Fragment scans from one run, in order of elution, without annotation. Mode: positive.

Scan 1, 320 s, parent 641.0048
strong (>30%): 602.019
medium (5-30%): 217.102 219.129 226.935 233.084 252.977 284.700 415.989 453.180 497.987 547.092 550.038 562.005 606.209

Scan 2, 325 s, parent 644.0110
strong (>30%): 602.021 644.010
medium (5-30%): 164.927 252.150 318.997 381.151 404.187 420.997 456.004 457.971 601.957 603.026 639.941 639.964

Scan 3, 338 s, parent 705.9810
strong (>30%): 644.015
medium (5-30%): 184.079 196.906 338.070 396.836 476.322 505.094 546.087 569.092 595.002 608.920 612.951 645.014 697.975

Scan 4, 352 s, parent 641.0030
strong (>30%): 133.091 155.112 290.984 353.967 602.025 603.025
medium (5-30%): 220.932 252.008 351.942 463.186 471.112 540.008 599.380 625.180

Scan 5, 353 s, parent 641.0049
strong (>30%): 221.137 602.026
medium (5-30%): 185.086 329.963 371.004 377.231 413.265 471.184 476.953 489.321 518.021 543.697 581.999 602.098

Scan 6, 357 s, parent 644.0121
strong (>30%): 644.004
medium (5-30%): 114.130 253.952 259.975 314.860 371.983 417.110 479.119 501.992 504.131 543.899 602.024 603.049 641.108

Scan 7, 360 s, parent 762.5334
strong (>30%): 184.073 575.500 576.504 760.613
medium (5-30%): 178.166 185.079 263.237 264.243 336.689 350.261 498.377 499.382 577.520 644.003

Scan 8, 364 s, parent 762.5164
strong (>30%): 184.074 498.377 575.501 576.511 760.613
medium (5-30%): 125.000 178.902 236.147 263.240 313.275 480.361 499.386 577.524 705.966

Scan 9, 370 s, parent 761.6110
strong (>30%): 184.075 575.502 576.505
medium (5-30%): 137.132 185.077 239.236 263.241 313.272 337.270 480.369 498.380 499.388 577.525 761.605

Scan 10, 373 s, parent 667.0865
strong (>30%): 622.024
medium (5-30%): 540.013 623.028
weak (<5%): 243.016 336.236 395.436 456.165 468.285 477.888 541.007 558.032 623.091 624.019 664.471

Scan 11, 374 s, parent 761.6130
strong (>30%): 184.073 575.502 576.512
medium (5-30%): 109.098 186.080 236.155 239.239 263.237 313.273 350.267 351.272 498.376 577.509 761.620

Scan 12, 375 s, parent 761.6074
strong (>30%): 184.076 575.507 576.510
medium (5-30%): 123.125 185.082 239.237 313.275 314.275 326.280 350.275 480.370 498.384 577.520 761.609

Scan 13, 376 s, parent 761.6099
strong (>30%): 184.076 575.502 576.511
medium (5-30%): 95.086 125.013 185.073 186.083 263.240 313.277 480.366 498.384 499.377 577.516 761.607

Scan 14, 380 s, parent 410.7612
strong (>30%): 124.997 319.196 337.201
medium (5-30%): 131.081 163.033 181.027 254.855 258.044 301.137 313.263 337.154 354.252 355.211 409.185

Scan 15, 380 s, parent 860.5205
strong (>30%): 283.019 440.255 612.409 857.507
medium (5-30%): 355.192 441.260 568.296 575.507 613.410 627.428 667.392 804.551 823.467 858.516

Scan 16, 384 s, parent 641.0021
strong (>30%): 104.128 140.973 170.199 174.960 204.915 319.089 394.683 475.888 477.992 539.990 594.368 601.972 602.031 631.011

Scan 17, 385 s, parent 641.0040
strong (>30%): 119.088 329.036 335.117 388.709 411.331 435.756 486.712 543.747 558.298 579.780 602.008 603.029 603.275 620.386

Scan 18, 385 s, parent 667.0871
strong (>30%): 622.028
medium (5-30%): 540.006 623.039 624.044
weak (<5%): 125.984 253.082 327.107 331.961 477.993 621.929 621.969 622.121 624.081 649.100

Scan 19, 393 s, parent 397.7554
strong (>30%): 133.971 311.189 319.196 337.210
medium (5-30%): 115.968 124.996 163.018 184.074 192.959 293.180 311.949 338.209 339.222 355.218

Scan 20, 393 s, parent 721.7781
strong (>30%): 319.198 337.205 502.331 577.514 578.517 579.523
medium (5-30%): 308.284 350.221 503.324 504.354 551.505 576.504 599.502 633.412

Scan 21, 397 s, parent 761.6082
strong (>30%): 184.076 498.383 575.503 576.506
medium (5-30%): 185.077 236.153 239.236 313.277 350.276 499.382 500.391 577.509 578.521 761.612

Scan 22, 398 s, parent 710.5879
strong (>30%): 474.373 710.591
medium (5-30%): 149.137 184.073 281.244 337.203 357.116 357.211 431.204 446.344 457.383 475.379 476.325 643.872

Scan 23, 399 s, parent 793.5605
strong (>30%): 184.076
medium (5-30%): 186.078 283.009 446.011 586.498 599.512 621.495 691.985 729.953 752.966 754.507 778.568 782.570 783.493

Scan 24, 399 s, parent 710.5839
strong (>30%): 95.085 149.137 236.159 321.204 379.303 446.355 474.379 475.384 478.330
medium (5-30%): 199.110 449.191 499.430 575.500 622.009

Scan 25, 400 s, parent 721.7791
strong (>30%): 178.111 337.205 502.318 577.516 578.518
medium (5-30%): 137.104 289.191 319.194 321.201 503.340 504.341 576.501 579.536 712.054

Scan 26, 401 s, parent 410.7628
strong (>30%): 319.196 337.207
medium (5-30%): 98.976 134.957 163.016 166.062 180.957 191.975 241.103 251.113 318.815 321.212 338.228 349.215

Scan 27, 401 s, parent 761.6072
strong (>30%): 184.073 575.502
medium (5-30%): 185.075 236.146 239.237 350.271 480.366 498.374 499.380 576.498 577.520 578.514 671.515 761.607

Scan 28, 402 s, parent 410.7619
strong (>30%): 319.195 337.205 338.209
medium (5-30%): 105.004 163.022 163.053 163.095 184.076 216.985 276.052 316.901 320.200 337.157 339.211

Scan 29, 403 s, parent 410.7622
strong (>30%): 319.194 320.196 337.203
medium (5-30%): 107.023 114.110 162.958 163.019 181.032 182.095 271.246 280.125 338.150 338.220 358.248

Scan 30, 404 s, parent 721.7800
strong (>30%): 319.197 337.208 502.325 503.330 577.515 578.513
medium (5-30%): 153.166 211.140 303.249 355.219 433.142 504.332 551.403 576.503

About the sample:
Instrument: maXis
Run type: blank
Method: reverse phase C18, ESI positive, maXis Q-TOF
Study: IIN - Fungus-growing T. septentrionalis Gardens Extracts LC-MS/MS
